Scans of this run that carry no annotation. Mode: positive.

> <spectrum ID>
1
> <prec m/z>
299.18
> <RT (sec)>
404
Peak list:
[157.16, 73]
[177.98, 75]
[180.93, 58]
[184.09, 67]
[187.09, 67]
[188.92, 76]
[206.60, 58]
[214.02, 64]
[214.92, 57]
[226.96, 66]
[229.10, 73]
[229.64, 54]
[235.11, 61]
[236.89, 57]
[238.12, 81]
[241.22, 66]
[245.22, 61]
[246.58, 70]
[257.25, 78]
[265.12, 66]
[267.29, 70]
[271.91, 75]
[272.92, 82]
[273.98, 76]
[277.92, 66]
[279.90, 58]
[280.20, 67]
[281.25, 63]
[284.17, 52]
[297.00, 64]
[297.14, 57]
[297.24, 132]
[297.33, 61]
[299.10, 60]
[299.20, 1000]
[299.26, 66]

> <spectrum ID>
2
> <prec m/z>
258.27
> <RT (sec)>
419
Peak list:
[61.00, 103]
[122.06, 68]
[125.04, 76]
[132.24, 66]
[141.09, 74]
[141.99, 66]
[175.10, 70]
[179.07, 63]
[181.09, 77]
[187.00, 70]
[189.17, 60]
[190.98, 65]
[194.07, 95]
[197.03, 68]
[200.93, 68]
[211.14, 71]
[212.83, 95]
[214.01, 71]
[214.58, 71]
[214.92, 88]
[217.10, 60]
[217.42, 85]
[217.54, 92]
[217.75, 92]
[217.95, 81]
[219.03, 68]
[219.10, 141]
[226.14, 76]
[234.00, 73]
[241.15, 123]
[245.98, 87]
[247.10, 90]
[256.26, 103]
[256.49, 87]
[258.19, 81]
[258.28, 1000]

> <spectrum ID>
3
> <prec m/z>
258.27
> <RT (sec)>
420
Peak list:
[91.79, 65]
[109.11, 52]
[117.09, 54]
[125.10, 58]
[138.10, 39]
[139.39, 42]
[143.15, 38]
[147.11, 51]
[148.90, 55]
[150.99, 39]
[153.20, 53]
[156.89, 39]
[157.09, 34]
[158.96, 40]
[160.99, 40]
[174.98, 52]
[178.99, 37]
[191.00, 42]
[194.01, 38]
[214.61, 52]
[214.92, 46]
[224.20, 52]
[235.00, 38]
[235.97, 47]
[240.27, 43]
[244.13, 64]
[249.82, 37]
[256.27, 66]
[256.30, 115]
[257.97, 41]
[258.28, 1000]

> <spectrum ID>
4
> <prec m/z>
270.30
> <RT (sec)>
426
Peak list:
[127.08, 69]
[135.08, 82]
[156.94, 76]
[158.96, 87]
[172.22, 76]
[174.97, 78]
[176.92, 65]
[193.20, 67]
[202.98, 101]
[204.93, 83]
[206.04, 69]
[208.95, 63]
[209.19, 83]
[218.57, 65]
[224.21, 80]
[231.10, 69]
[231.84, 67]
[234.15, 74]
[241.84, 103]
[242.92, 67]
[243.94, 100]
[245.93, 76]
[251.25, 100]
[255.21, 72]
[265.13, 63]
[267.18, 78]
[270.32, 1000]

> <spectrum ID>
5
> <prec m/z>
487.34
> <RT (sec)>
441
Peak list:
[94.36, 93]
[207.14, 68]
[216.93, 81]
[226.95, 68]
[275.89, 63]
[277.18, 78]
[282.90, 63]
[288.92, 95]
[292.19, 74]
[294.21, 78]
[314.18, 71]
[315.18, 69]
[330.70, 64]
[351.91, 64]
[364.91, 95]
[367.15, 71]
[369.13, 73]
[370.84, 64]
[375.21, 63]
[383.16, 71]
[401.16, 47]
[418.87, 61]
[420.89, 66]
[438.83, 73]
[442.20, 58]
[446.18, 73]
[449.34, 64]
[452.05, 86]
[485.39, 66]
[487.26, 61]
[487.36, 1000]

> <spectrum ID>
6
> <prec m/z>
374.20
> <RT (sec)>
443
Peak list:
[50.38, 88]
[139.06, 68]
[178.72, 73]
[195.12, 75]
[197.83, 68]
[203.14, 56]
[219.18, 308]
[220.01, 73]
[220.18, 70]
[220.93, 51]
[226.94, 58]
[236.16, 60]
[239.03, 65]
[239.10, 76]
[255.64, 63]
[258.16, 73]
[271.12, 65]
[287.85, 76]
[288.92, 65]
[291.16, 78]
[294.90, 79]
[295.16, 58]
[322.16, 58]
[331.22, 61]
[333.31, 71]
[334.50, 60]
[336.18, 61]
[340.83, 89]
[343.22, 65]
[344.23, 63]
[354.11, 76]
[369.15, 63]
[371.16, 65]
[372.17, 61]
[374.15, 73]
[374.21, 1000]

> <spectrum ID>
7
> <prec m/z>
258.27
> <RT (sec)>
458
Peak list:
[48.48, 32]
[58.76, 39]
[72.65, 34]
[103.51, 38]
[107.04, 39]
[113.06, 33]
[113.50, 38]
[123.12, 38]
[132.49, 38]
[145.15, 47]
[159.09, 33]
[160.03, 39]
[163.15, 33]
[182.08, 40]
[185.13, 38]
[185.99, 35]
[189.16, 37]
[203.15, 33]
[204.10, 33]
[207.13, 46]
[207.55, 33]
[212.85, 38]
[213.38, 33]
[215.29, 34]
[217.96, 40]
[224.62, 34]
[225.20, 37]
[232.43, 43]
[233.05, 33]
[239.80, 35]
[243.12, 38]
[251.51, 33]
[252.24, 42]
[253.29, 38]
[256.26, 1000]
[258.28, 601]

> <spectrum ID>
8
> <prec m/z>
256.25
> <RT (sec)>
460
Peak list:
[49.26, 42]
[78.01, 38]
[82.51, 36]
[84.33, 34]
[91.06, 41]
[102.09, 47]
[103.07, 36]
[103.96, 47]
[107.09, 41]
[112.12, 35]
[112.92, 60]
[123.12, 40]
[138.95, 37]
[139.96, 36]
[140.06, 48]
[143.09, 41]
[147.11, 38]
[162.14, 40]
[163.47, 39]
[174.13, 46]
[187.11, 49]
[189.16, 34]
[190.17, 36]
[195.91, 58]
[210.40, 53]
[214.58, 44]
[214.92, 44]
[216.62, 48]
[217.07, 35]
[223.13, 49]
[236.13, 46]
[237.73, 61]
[240.45, 49]
[241.27, 35]
[256.12, 37]
[256.26, 1000]

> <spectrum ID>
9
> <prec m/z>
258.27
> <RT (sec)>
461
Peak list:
[47.91, 77]
[54.13, 69]
[79.92, 50]
[119.23, 58]
[123.12, 67]
[140.91, 56]
[143.28, 54]
[149.13, 55]
[156.92, 74]
[159.07, 63]
[161.13, 62]
[162.94, 72]
[170.02, 78]
[178.99, 72]
[184.99, 63]
[187.12, 56]
[188.97, 56]
[192.98, 55]
[194.15, 48]
[197.49, 77]
[200.20, 50]
[207.17, 55]
[211.20, 51]
[214.91, 72]
[217.89, 55]
[223.21, 50]
[232.82, 48]
[239.35, 61]
[240.27, 56]
[255.50, 56]
[256.26, 399]
[256.54, 50]
[258.11, 54]
[258.17, 59]
[258.28, 1000]

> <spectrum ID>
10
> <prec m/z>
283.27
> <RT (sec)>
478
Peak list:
[121.10, 693]
[140.92, 586]
[151.98, 760]
[162.97, 493]
[170.02, 493]
[187.11, 600]
[190.86, 720]
[191.17, 653]
[204.03, 533]
[206.87, 547]
[226.89, 480]
[233.15, 613]
[235.55, 640]
[241.66, 600]
[243.23, 613]
[260.14, 667]
[262.96, 586]
[263.22, 560]
[263.91, 560]
[265.25, 1000]
[281.20, 507]
[283.28, 427]

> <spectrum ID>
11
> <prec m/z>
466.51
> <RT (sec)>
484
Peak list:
[128.08, 63]
[155.10, 69]
[158.97, 61]
[207.17, 57]
[217.95, 70]
[226.95, 64]
[240.17, 63]
[242.28, 70]
[242.93, 69]
[262.92, 67]
[275.10, 67]
[281.21, 55]
[297.22, 70]
[299.08, 54]
[330.91, 37]
[332.91, 54]
[349.66, 58]
[353.27, 130]
[357.20, 69]
[371.49, 81]
[377.82, 57]
[396.86, 67]
[412.17, 64]
[425.33, 64]
[430.92, 61]
[433.51, 54]
[443.18, 72]
[445.79, 66]
[464.24, 72]
[464.45, 52]
[464.64, 58]
[466.35, 60]
[466.42, 63]
[466.53, 1000]
[466.60, 114]

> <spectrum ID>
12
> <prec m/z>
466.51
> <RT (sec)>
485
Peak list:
[101.20, 40]
[112.39, 52]
[135.06, 38]
[214.25, 40]
[226.95, 48]
[242.28, 42]
[245.98, 41]
[262.92, 51]
[265.96, 35]
[286.85, 49]
[288.92, 38]
[291.19, 42]
[293.51, 42]
[324.70, 46]
[352.26, 44]
[353.27, 44]
[355.88, 55]
[365.15, 42]
[381.73, 51]
[383.16, 48]
[383.83, 41]
[384.93, 49]
[386.23, 49]
[396.29, 38]
[396.47, 55]
[399.20, 47]
[419.20, 80]
[440.85, 36]
[444.21, 41]
[447.22, 47]
[451.27, 42]
[464.53, 42]
[466.21, 37]
[466.33, 49]
[466.53, 1000]
[466.82, 50]

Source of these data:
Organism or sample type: Cyanobacteria
Mass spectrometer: maXis
Preparation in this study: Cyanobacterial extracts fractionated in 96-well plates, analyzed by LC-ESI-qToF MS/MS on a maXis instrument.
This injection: method: LC-ESI-qToF MS/MS, maXis
Dataset: Cyanobacteria
